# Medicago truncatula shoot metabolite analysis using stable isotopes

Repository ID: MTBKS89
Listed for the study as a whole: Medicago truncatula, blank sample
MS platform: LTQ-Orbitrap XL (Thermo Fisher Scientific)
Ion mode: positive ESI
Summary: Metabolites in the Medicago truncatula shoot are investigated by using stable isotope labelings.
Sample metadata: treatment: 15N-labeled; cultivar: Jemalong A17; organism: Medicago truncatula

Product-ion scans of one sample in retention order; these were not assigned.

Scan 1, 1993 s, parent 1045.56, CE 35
mass_to_charge <- c(528.42, 567.65, 593.04, 594.37, 600.15, 650.34, 737.53, 755.34, 815.42, 842.54, 859.33, 884.95, 885.63, 1001.25, 1013.37, 1029.53)
height <- c(27, 33, 24, 35, 100, 18, 37, 36, 66, 39, 29, 23, 43, 52, 41, 37)

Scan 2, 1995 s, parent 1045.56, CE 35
mass_to_charge <- c(446.56, 488.64, 501.03, 511.76, 581.50, 592.38, 669.56, 670.20, 706.37, 718.39, 763.15, 883.42, 884.38, 892.23, 899.22, 941.25, 977.89, 983.67, 990.30, 1002.54, 1028.41, 1030.04)
height <- c(29, 36, 46, 70, 94, 36, 21, 32, 20, 55, 40, 50, 37, 95, 100, 21, 67, 39, 30, 64, 22, 74)

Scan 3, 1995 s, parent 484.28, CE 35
mass_to_charge <- c(145.11, 231.03, 248.96, 304.17, 304.85, 322.49, 323.13, 392.83)
height <- c(3, 14, 100, 4, 7, 4, 4, 10)

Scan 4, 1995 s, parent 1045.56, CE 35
mass_to_charge <- c(368.60, 641.52, 707.35, 713.25, 752.91, 784.94, 844.49, 867.47, 885.45, 899.53, 939.29, 975.40, 985.79, 1003.28, 1029.72)
height <- c(34, 49, 35, 68, 23, 14, 100, 31, 24, 35, 42, 34, 34, 83, 90)

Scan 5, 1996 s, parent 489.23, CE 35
mass_to_charge <- c(287.08, 357.28, 401.21, 431.32)
height <- c(75, 24, 13, 100)

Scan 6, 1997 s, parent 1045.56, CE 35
mass_to_charge <- c(422.94, 423.56, 441.18, 511.35, 581.33, 587.00, 599.03, 617.18, 631.14, 669.27, 707.20, 719.03, 736.66, 760.86, 778.81, 880.86, 883.67, 891.82, 898.93, 899.54, 995.46, 1013.27)
height <- c(7, 50, 10, 32, 71, 7, 19, 7, 10, 19, 14, 22, 20, 9, 6, 7, 6, 8, 100, 39, 7, 10)

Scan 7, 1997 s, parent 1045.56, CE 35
mass_to_charge <- c(406.16, 475.30, 513.03, 567.38, 736.90, 762.52, 845.66, 885.20, 971.59, 985.11, 987.72, 1003.27, 1010.32, 1029.39)
height <- c(19, 14, 27, 32, 33, 53, 34, 100, 32, 43, 75, 59, 26, 100)

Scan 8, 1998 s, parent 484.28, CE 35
mass_to_charge <- c(145.04, 231.10, 249.00, 304.68, 322.46, 359.03, 392.79)
height <- c(6, 18, 100, 12, 4, 4, 12)

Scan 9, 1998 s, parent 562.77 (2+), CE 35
mass_to_charge <- c(251.33, 285.19, 393.11, 421.43, 439.22, 445.32, 475.52, 477.33, 481.11, 482.68, 487.59, 497.76, 501.93, 503.13, 516.20, 517.13, 517.98, 519.39, 542.29, 544.46, 545.35, 546.53)
height <- c(5, 4, 5, 11, 10, 7, 4, 4, 10, 11, 8, 6, 7, 13, 9, 6, 9, 8, 100, 10, 17, 6)

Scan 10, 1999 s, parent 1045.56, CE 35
mass_to_charge <- c(544.38, 707.21, 733.46, 776.28, 867.77, 885.65, 970.84, 1003.59, 1020.59, 1029.79, 1035.08)
height <- c(51, 38, 23, 9, 26, 40, 53, 11, 39, 29, 100)

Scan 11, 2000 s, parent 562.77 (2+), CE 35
mass_to_charge <- c(208.43, 209.26, 275.25, 337.40, 421.54, 429.46, 447.20, 463.21, 481.34, 483.67, 488.72, 505.23, 513.27, 515.37, 517.40, 519.48, 527.50, 541.27, 542.41, 544.23, 545.47, 573.53)
height <- c(5, 4, 5, 5, 16, 5, 9, 5, 9, 5, 7, 6, 7, 5, 6, 11, 5, 5, 100, 6, 12, 6)

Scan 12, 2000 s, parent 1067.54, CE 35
mass_to_charge <- c(331.25, 415.30, 427.23, 445.20, 489.24, 507.20, 845.58, 921.61, 947.48, 965.55, 991.59)
height <- c(11, 7, 7, 18, 12, 58, 4, 13, 5, 34, 100)

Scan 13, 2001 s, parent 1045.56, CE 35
mass_to_charge <- c(423.37, 424.44, 511.49, 581.41, 587.15, 598.73, 599.39, 616.98, 669.27, 707.10, 719.00, 736.64, 737.33, 763.03, 778.93, 866.83, 883.35, 892.29, 899.13, 900.27, 973.41, 982.40)
height <- c(39, 9, 15, 39, 4, 6, 12, 6, 13, 5, 29, 4, 9, 4, 6, 4, 4, 4, 100, 12, 5, 7)

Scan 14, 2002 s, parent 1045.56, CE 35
mass_to_charge <- c(464.95, 567.39, 713.75, 755.25, 818.97, 885.41, 893.13, 975.40, 990.00, 1002.85, 1015.22)
height <- c(69, 100, 8, 28, 43, 48, 45, 86, 20, 45, 41)

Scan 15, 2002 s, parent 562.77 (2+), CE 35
mass_to_charge <- c(267.03, 303.46, 313.35, 337.10, 408.34, 447.24, 463.66, 481.80, 484.64, 491.96, 502.14, 503.44, 516.74, 518.24, 519.31, 539.18, 542.33, 544.21, 545.53, 551.35, 693.39, 801.55)
height <- c(5, 4, 4, 4, 6, 4, 17, 8, 5, 7, 5, 6, 9, 11, 17, 6, 100, 24, 12, 5, 4, 4)

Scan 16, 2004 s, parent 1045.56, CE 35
mass_to_charge <- c(405.54, 421.40, 423.28, 424.10, 511.29, 581.37, 586.98, 599.24, 617.18, 669.27, 687.16, 718.46, 719.17, 720.02, 736.65, 763.03, 779.33, 883.04, 899.10, 981.18, 982.43, 983.57)
height <- c(7, 5, 37, 6, 18, 57, 10, 28, 5, 18, 5, 16, 13, 5, 5, 7, 7, 8, 100, 7, 71, 36)

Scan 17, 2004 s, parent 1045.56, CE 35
mass_to_charge <- c(389.48, 408.40, 437.21, 555.07, 583.76, 628.37, 799.70, 863.74, 943.02, 983.40, 984.12, 988.66, 1003.71)
height <- c(20, 28, 21, 21, 36, 22, 10, 34, 43, 19, 35, 100, 65)

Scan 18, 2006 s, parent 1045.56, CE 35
mass_to_charge <- c(405.32, 421.26, 423.41, 441.06, 511.42, 581.31, 582.41, 587.15, 598.94, 599.68, 706.99, 719.09, 744.85, 763.04, 779.29, 882.63, 883.30, 899.05, 900.31, 981.43, 982.50, 983.47)
height <- c(11, 4, 23, 11, 12, 41, 6, 5, 9, 10, 4, 25, 8, 9, 5, 4, 6, 90, 7, 15, 100, 29)

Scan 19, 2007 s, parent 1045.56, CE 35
mass_to_charge <- c(424.46, 483.40, 599.87, 646.21, 693.93, 711.95, 720.63, 799.23, 871.57, 881.41, 885.35, 901.78, 922.57, 982.58, 984.57, 987.48, 989.95, 1011.83, 1019.61, 1023.37)
height <- c(18, 11, 35, 12, 17, 49, 79, 57, 35, 32, 56, 64, 44, 50, 100, 20, 41, 54, 33, 81)

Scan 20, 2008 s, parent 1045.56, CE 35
mass_to_charge <- c(407.22, 693.88, 757.72, 981.71, 982.44, 987.65, 995.05, 1011.06, 1027.59)
height <- c(5, 6, 5, 37, 100, 8, 3, 4, 4)

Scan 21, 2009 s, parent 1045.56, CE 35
mass_to_charge <- c(497.44, 506.77, 655.43, 664.29, 837.47, 864.53, 891.47, 916.94, 982.23, 983.25, 988.96, 1014.39, 1020.49)
height <- c(3, 5, 7, 4, 3, 4, 3, 3, 28, 100, 7, 7, 3)

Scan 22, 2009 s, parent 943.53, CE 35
mass_to_charge <- c(297.45, 443.16, 557.60, 581.47, 589.70, 601.41, 606.19, 619.53, 667.55, 678.65, 681.59, 749.35, 751.51, 754.99, 787.60, 799.30, 883.50, 899.76, 909.85, 921.61, 927.49, 932.21)
height <- c(22, 13, 35, 11, 11, 17, 11, 14, 67, 27, 32, 12, 38, 37, 11, 34, 44, 13, 26, 42, 20, 100)

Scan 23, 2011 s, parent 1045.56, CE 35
mass_to_charge <- c(899.06, 903.21, 981.53, 982.50)
height <- c(4, 4, 24, 100)

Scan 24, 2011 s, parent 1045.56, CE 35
mass_to_charge <- c(642.32, 711.04, 738.54, 773.40, 867.98, 872.93, 914.35, 954.01, 972.96, 977.70, 981.76, 982.47, 983.48, 1008.19, 1018.07, 1028.46)
height <- c(8, 4, 5, 5, 7, 3, 4, 4, 8, 5, 9, 48, 100, 4, 3, 8)

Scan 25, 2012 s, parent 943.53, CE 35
mass_to_charge <- c(442.56, 581.23, 601.42, 618.74, 667.47, 675.26, 681.53, 741.25, 743.27, 745.60, 761.88, 771.65, 787.24, 798.64, 829.26, 846.89, 886.33, 899.36, 900.84, 909.53, 922.06, 928.37)
height <- c(18, 27, 49, 19, 100, 30, 47, 20, 28, 17, 22, 15, 16, 34, 16, 39, 25, 16, 31, 27, 47, 71)

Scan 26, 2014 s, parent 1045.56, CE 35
mass_to_charge <- c(981.71, 982.50, 987.68)
height <- c(58, 100, 3)

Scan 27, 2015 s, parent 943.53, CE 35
mass_to_charge <- c(347.24, 364.13, 423.28, 424.77, 425.71, 441.60, 519.35, 599.40, 667.65, 681.54, 739.28, 783.65, 798.75, 799.36, 801.50, 841.67, 843.52, 860.39, 865.40, 878.25, 927.32, 932.45)
height <- c(19, 15, 19, 19, 27, 20, 40, 19, 64, 100, 15, 14, 23, 21, 23, 21, 32, 15, 27, 22, 28, 67)

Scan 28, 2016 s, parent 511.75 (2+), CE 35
mass_to_charge <- c(479.22, 491.34, 493.16)
height <- c(8, 100, 4)

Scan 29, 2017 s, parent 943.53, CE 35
mass_to_charge <- c(439.51, 443.37, 467.48, 519.72, 564.46, 577.89, 601.61, 616.70, 619.40, 667.46, 668.39, 753.42, 767.45, 783.80, 799.20, 875.35, 901.86, 911.46, 914.58, 932.74)
height <- c(7, 42, 16, 22, 11, 34, 16, 9, 7, 69, 7, 10, 56, 27, 17, 21, 27, 47, 5, 100)

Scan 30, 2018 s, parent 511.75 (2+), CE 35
mass_to_charge <- c(327.36, 467.31, 479.40, 491.32, 493.23)
height <- c(5, 5, 4, 100, 5)

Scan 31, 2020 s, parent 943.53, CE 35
mass_to_charge <- c(313.34, 478.59, 583.40, 601.13, 606.03, 618.60, 630.44, 636.55, 667.52, 681.44, 687.52, 700.27, 759.25, 779.69, 798.91, 799.52, 813.63, 841.51, 894.87, 897.60, 899.50)
height <- c(17, 14, 28, 32, 21, 35, 13, 8, 79, 100, 8, 22, 8, 32, 36, 17, 9, 27, 8, 18, 10)

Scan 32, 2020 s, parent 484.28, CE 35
mass_to_charge <- c(144.96, 159.04, 192.86, 213.03, 230.49, 231.17, 233.09, 248.88, 265.08, 267.09, 297.24, 317.25, 317.93, 323.21, 341.12, 358.58, 359.22, 376.14, 376.94, 393.99, 396.12)
height <- c(5, 3, 5, 7, 16, 67, 4, 98, 12, 4, 7, 17, 37, 15, 26, 4, 24, 10, 100, 5, 5)

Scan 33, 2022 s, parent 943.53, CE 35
mass_to_charge <- c(309.58, 317.50, 352.35, 425.46, 532.61, 600.32, 601.60, 617.03, 618.08, 619.14, 667.51, 681.63, 697.98, 741.29, 765.20, 768.89, 783.85, 857.21, 882.54, 899.39, 932.56, 934.71)
height <- c(15, 10, 12, 16, 15, 35, 25, 9, 15, 13, 25, 29, 10, 21, 29, 13, 17, 15, 9, 8, 100, 80)

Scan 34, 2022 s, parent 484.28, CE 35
mass_to_charge <- c(145.09, 192.97, 212.99, 230.99, 233.16, 248.40, 249.05, 264.99, 267.04, 297.20, 299.16, 301.13, 317.07, 317.90, 321.08, 323.23, 341.17, 352.15, 359.04, 376.32, 376.93, 394.13)
height <- c(4, 4, 8, 100, 5, 15, 100, 17, 6, 9, 3, 3, 11, 47, 3, 16, 32, 5, 38, 31, 93, 4)

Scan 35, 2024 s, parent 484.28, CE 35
mass_to_charge <- c(144.99, 159.03, 192.93, 195.11, 213.21, 230.90, 233.07, 248.24, 249.06, 264.49, 265.10, 267.02, 297.25, 317.32, 317.93, 323.30, 341.18, 358.97, 376.13, 376.82, 394.01, 396.17)
height <- c(4, 4, 4, 4, 4, 74, 4, 12, 85, 5, 14, 7, 5, 14, 34, 11, 23, 31, 10, 100, 6, 4)

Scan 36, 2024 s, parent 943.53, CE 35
mass_to_charge <- c(423.47, 425.22, 443.47, 469.08, 505.59, 555.45, 582.77, 600.08, 601.18, 606.56, 619.32, 656.92, 667.29, 681.39, 726.04, 769.12, 798.11, 799.51, 830.16, 860.58, 901.72, 927.45)
height <- c(31, 18, 18, 18, 25, 28, 20, 59, 38, 27, 21, 21, 68, 71, 33, 35, 26, 100, 20, 67, 87, 95)

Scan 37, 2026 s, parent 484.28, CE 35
mass_to_charge <- c(145.10, 213.15, 230.47, 231.11, 233.16, 248.93, 265.03, 266.87, 297.31, 317.09, 317.94, 323.12, 334.75, 340.56, 341.21, 352.13, 358.53, 359.21, 376.31, 376.92, 392.80, 394.08)
height <- c(5, 6, 10, 82, 6, 100, 16, 12, 7, 9, 42, 10, 5, 4, 21, 4, 4, 27, 31, 81, 4, 4)

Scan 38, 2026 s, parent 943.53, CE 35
mass_to_charge <- c(442.03, 601.26, 662.31, 667.60, 681.59, 691.02, 695.41, 698.16, 764.13, 799.24, 859.53, 860.55, 886.87, 888.01, 899.39, 901.62, 909.45, 922.10, 926.76, 927.47, 929.02, 932.04)
height <- c(26, 57, 22, 100, 63, 43, 29, 29, 25, 29, 44, 46, 24, 24, 56, 53, 25, 72, 49, 30, 36, 48)

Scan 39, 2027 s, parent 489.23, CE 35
mass_to_charge <- c(213.14, 214.06, 255.27, 287.17, 288.06, 340.11, 357.24, 358.18, 387.31, 401.22, 415.34, 431.29, 433.35)
height <- c(6, 20, 6, 81, 9, 3, 30, 6, 6, 14, 27, 100, 3)

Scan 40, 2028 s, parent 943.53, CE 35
mass_to_charge <- c(441.58, 581.01, 599.21, 600.30, 606.45, 667.48, 762.95, 775.16, 791.29, 797.22, 798.23, 823.09, 845.54, 859.57, 872.55, 881.67, 895.81, 898.48, 900.43, 907.26, 926.62, 932.24)
height <- c(39, 15, 70, 38, 18, 18, 21, 18, 55, 100, 34, 17, 24, 51, 27, 31, 19, 22, 45, 32, 65, 47)

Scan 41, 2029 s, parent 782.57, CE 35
mass_to_charge <- c(289.50, 330.22, 385.23, 502.50, 520.52, 550.68, 598.74, 599.58, 641.40, 684.86, 705.49, 719.18, 720.34, 721.32, 722.41, 723.36, 737.60, 738.61, 739.56, 750.39, 763.85, 764.70)
height <- c(9, 8, 8, 44, 37, 16, 9, 29, 12, 7, 7, 13, 8, 18, 95, 100, 14, 20, 15, 7, 25, 14)

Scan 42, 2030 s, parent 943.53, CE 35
mass_to_charge <- c(423.52, 442.37, 581.18, 599.48, 600.39, 610.26, 617.63, 633.54, 667.37, 686.48, 688.33, 726.78, 782.46, 797.92, 810.71, 813.20, 824.08, 859.43, 905.57, 908.31, 925.86, 931.99)
height <- c(47, 100, 57, 33, 56, 34, 31, 26, 61, 32, 41, 62, 56, 91, 57, 90, 53, 99, 28, 35, 45, 29)

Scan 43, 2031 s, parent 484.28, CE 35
mass_to_charge <- c(145.02, 159.09, 212.39, 230.88, 247.77, 249.01, 265.13, 266.86, 297.15, 317.21, 318.04, 323.22, 341.13, 352.07, 352.76, 358.99, 374.93, 376.24, 376.86, 396.11, 421.34, 466.19)
height <- c(5, 7, 5, 54, 9, 68, 7, 5, 15, 14, 26, 20, 27, 5, 8, 100, 5, 14, 41, 6, 7, 16)

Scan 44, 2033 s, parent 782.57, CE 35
mass_to_charge <- c(349.50, 392.12, 502.51, 516.75, 520.23, 598.57, 599.44, 603.11, 658.05, 676.66, 684.66, 693.48, 701.59, 719.42, 722.28, 723.51, 736.29, 746.06, 750.14, 756.45, 763.24, 764.51)
height <- c(6, 6, 12, 7, 16, 17, 21, 9, 8, 7, 6, 6, 7, 9, 100, 75, 9, 9, 9, 8, 5, 6)

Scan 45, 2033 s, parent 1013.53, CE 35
mass_to_charge <- c(333.22, 423.56, 577.33, 593.13, 675.38, 739.94, 743.46, 801.33, 804.41, 867.20, 883.12, 883.95, 917.66, 940.45, 949.79, 950.51, 952.94, 966.33, 969.21, 991.17, 994.95, 995.88)
height <- c(37, 15, 20, 12, 33, 13, 32, 46, 33, 49, 10, 31, 12, 34, 14, 48, 100, 44, 45, 52, 71, 42)

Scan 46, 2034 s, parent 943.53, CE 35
mass_to_charge <- c(361.30, 442.37, 459.26, 581.62, 600.82, 618.48, 677.53, 681.60, 743.05, 751.96, 776.68, 798.22, 819.81, 847.67, 859.33, 866.13, 881.43, 898.18, 906.99, 925.55, 926.24, 932.17)
height <- c(18, 20, 21, 16, 17, 19, 39, 42, 15, 26, 15, 70, 18, 17, 26, 17, 15, 18, 20, 49, 18, 100)

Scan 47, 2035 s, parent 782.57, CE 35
mass_to_charge <- c(385.38, 474.74, 502.45, 520.53, 563.64, 598.52, 599.56, 603.22, 639.65, 641.42, 659.61, 665.37, 684.28, 697.09, 708.48, 716.38, 722.30, 723.33, 735.82, 739.41, 741.21, 764.15)
height <- c(22, 28, 36, 31, 11, 12, 15, 15, 20, 26, 10, 12, 26, 11, 15, 16, 100, 93, 22, 14, 13, 14)

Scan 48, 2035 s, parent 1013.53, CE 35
mass_to_charge <- c(426.57, 479.54, 502.77, 573.48, 616.89, 625.32, 635.35, 639.57, 675.05, 689.45, 741.21, 806.33, 833.58, 837.01, 849.68, 851.42, 859.57, 866.76, 880.22, 917.39, 945.88, 977.94)
height <- c(16, 33, 10, 22, 24, 16, 17, 9, 40, 14, 100, 15, 8, 35, 11, 18, 7, 27, 19, 11, 65, 27)

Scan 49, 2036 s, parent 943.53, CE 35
mass_to_charge <- c(441.32, 497.43, 498.56, 599.24, 605.34, 616.97, 635.10, 781.52, 797.17, 811.95, 828.90, 867.52, 891.65, 897.29, 898.19, 905.35, 907.03, 909.65, 913.14, 917.66, 921.27, 925.04)
height <- c(21, 20, 15, 100, 15, 17, 15, 34, 53, 24, 34, 22, 30, 30, 15, 22, 21, 19, 39, 18, 48, 38)

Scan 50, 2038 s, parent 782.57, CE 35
mass_to_charge <- c(355.17, 408.42, 479.45, 502.49, 520.29, 589.41, 598.69, 599.48, 623.36, 641.51, 657.32, 658.89, 719.10, 722.39, 723.46, 734.59, 736.64, 737.53, 738.37, 739.52, 750.19, 764.56)
height <- c(10, 6, 6, 32, 41, 8, 12, 17, 6, 24, 7, 9, 8, 100, 91, 6, 8, 7, 12, 11, 12, 7)

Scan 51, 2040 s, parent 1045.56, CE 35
mass_to_charge <- c(629.60, 660.46, 760.36, 852.13, 866.65, 873.54, 883.24, 884.55, 900.56, 911.28, 937.19, 961.01, 982.89, 983.82, 986.58, 990.76, 996.78, 999.56, 1002.56, 1010.99, 1021.23, 1028.45)
height <- c(9, 10, 35, 40, 47, 34, 23, 12, 40, 6, 15, 28, 51, 16, 44, 60, 18, 15, 26, 25, 56, 100)

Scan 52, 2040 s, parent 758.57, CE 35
mass_to_charge <- c(333.42, 349.12, 363.30, 422.19, 478.51, 496.13, 501.84, 502.68, 541.62, 561.16, 575.36, 591.85, 600.18, 616.21, 669.25, 697.61, 712.29, 713.95, 717.31, 721.99, 725.90, 740.26)
height <- c(16, 33, 17, 17, 56, 38, 72, 38, 21, 20, 27, 19, 21, 30, 16, 21, 44, 20, 19, 25, 33, 100)

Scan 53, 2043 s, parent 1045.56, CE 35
mass_to_charge <- c(471.15, 481.11, 672.77, 680.97, 720.44, 783.21, 838.20, 877.89, 893.74, 897.73, 899.15, 900.50, 914.40, 982.84, 983.54, 987.72, 997.52, 1002.22, 1010.07, 1021.29, 1027.45, 1028.64)
height <- c(27, 16, 18, 18, 32, 20, 12, 18, 12, 32, 24, 13, 18, 26, 29, 10, 28, 39, 26, 100, 16, 29)

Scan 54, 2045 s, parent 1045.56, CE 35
mass_to_charge <- c(424.31, 637.98, 666.11, 692.85, 703.77, 735.26, 847.82, 900.29, 910.26, 911.74, 958.20, 960.41, 961.32, 983.52, 1000.86, 1028.66, 1030.42, 1045.50)
height <- c(15, 12, 3, 5, 20, 35, 11, 12, 6, 21, 15, 18, 20, 100, 5, 17, 22, 22)

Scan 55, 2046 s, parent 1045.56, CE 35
mass_to_charge <- c(481.35, 503.19, 539.31, 581.91, 737.83, 850.96, 867.41, 874.33, 883.88, 917.19, 923.27, 943.39, 961.37, 981.82, 984.57, 985.96, 993.64, 1002.70, 1011.58, 1015.87, 1029.47)
height <- c(49, 46, 20, 52, 100, 23, 25, 73, 25, 29, 59, 54, 31, 45, 74, 28, 12, 12, 45, 51, 26)

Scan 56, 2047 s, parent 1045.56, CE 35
mass_to_charge <- c(417.21, 424.43, 552.86, 555.24, 581.44, 669.70, 675.42, 719.07, 737.59, 751.11, 764.32, 837.45, 846.46, 905.58, 982.49, 983.20, 983.82, 987.52, 999.79, 1014.53, 1027.88, 1028.57)
height <- c(21, 21, 14, 31, 37, 28, 46, 12, 12, 15, 12, 13, 18, 28, 75, 25, 18, 20, 100, 35, 28, 38)

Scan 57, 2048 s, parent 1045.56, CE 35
mass_to_charge <- c(307.05, 332.23, 425.31, 492.89, 611.25, 645.60, 796.63, 813.30, 877.43, 885.22, 901.23, 923.66, 936.48, 949.16, 984.47, 1001.03, 1003.47, 1016.58, 1029.24)
height <- c(14, 23, 13, 21, 29, 36, 15, 15, 56, 14, 61, 17, 42, 27, 36, 58, 56, 38, 100)

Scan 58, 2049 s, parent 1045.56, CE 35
mass_to_charge <- c(309.52, 422.79, 627.99, 668.89, 736.38, 737.66, 738.45, 744.64, 836.14, 859.58, 873.44, 879.49, 881.32, 883.13, 884.80, 899.28, 900.04, 928.25, 963.81, 987.53, 999.97, 1028.52)
height <- c(30, 9, 9, 18, 26, 34, 20, 13, 11, 42, 21, 23, 35, 10, 90, 100, 34, 24, 27, 15, 14, 87)

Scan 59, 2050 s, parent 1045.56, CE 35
mass_to_charge <- c(453.23, 455.11, 511.27, 655.30, 756.10, 851.56, 857.22, 867.51, 885.46, 907.12, 917.71, 924.95, 962.64, 971.32, 983.50, 1029.27)
height <- c(6, 15, 13, 10, 17, 40, 23, 44, 31, 31, 34, 100, 29, 13, 44, 45)

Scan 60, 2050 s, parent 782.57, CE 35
mass_to_charge <- c(466.37, 496.85, 502.48, 503.19, 520.31, 537.22, 597.38, 598.49, 599.45, 630.13, 639.72, 640.99, 684.68, 702.15, 722.32, 723.49, 728.49, 731.08, 732.64, 738.80, 763.29, 764.29)
height <- c(5, 6, 69, 8, 15, 6, 7, 5, 8, 5, 4, 9, 6, 7, 100, 79, 4, 6, 5, 11, 9, 12)

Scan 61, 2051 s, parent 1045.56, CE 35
mass_to_charge <- c(310.27, 366.45, 405.10, 424.43, 570.42, 581.91, 608.15, 619.63, 698.36, 718.75, 730.31, 814.19, 840.05, 858.52, 960.45, 983.78, 986.66, 989.95, 1002.78, 1005.22, 1014.62, 1028.38)
height <- c(26, 20, 38, 22, 17, 23, 58, 50, 45, 82, 87, 31, 62, 21, 19, 19, 13, 22, 32, 18, 16, 100)

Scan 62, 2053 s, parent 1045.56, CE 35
mass_to_charge <- c(353.25, 391.18, 471.57, 529.38, 583.42, 659.05, 747.15, 759.92, 789.37, 820.64, 867.16, 886.36, 915.16, 927.25, 959.98, 961.33, 962.45, 967.22, 985.80, 1013.70)
height <- c(12, 32, 41, 56, 11, 59, 21, 57, 85, 22, 50, 76, 100, 23, 100, 52, 66, 33, 81, 18)

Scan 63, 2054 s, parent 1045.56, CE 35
mass_to_charge <- c(320.27, 365.60, 424.51, 556.26, 582.40, 718.53, 745.97, 747.34, 763.30, 812.50, 820.05, 845.95, 866.82, 915.41, 939.79, 960.66, 961.41, 983.80, 991.22, 1000.20, 1008.02, 1026.10)
height <- c(29, 12, 41, 48, 40, 15, 47, 45, 51, 40, 35, 77, 88, 24, 50, 43, 71, 57, 100, 38, 19, 43)
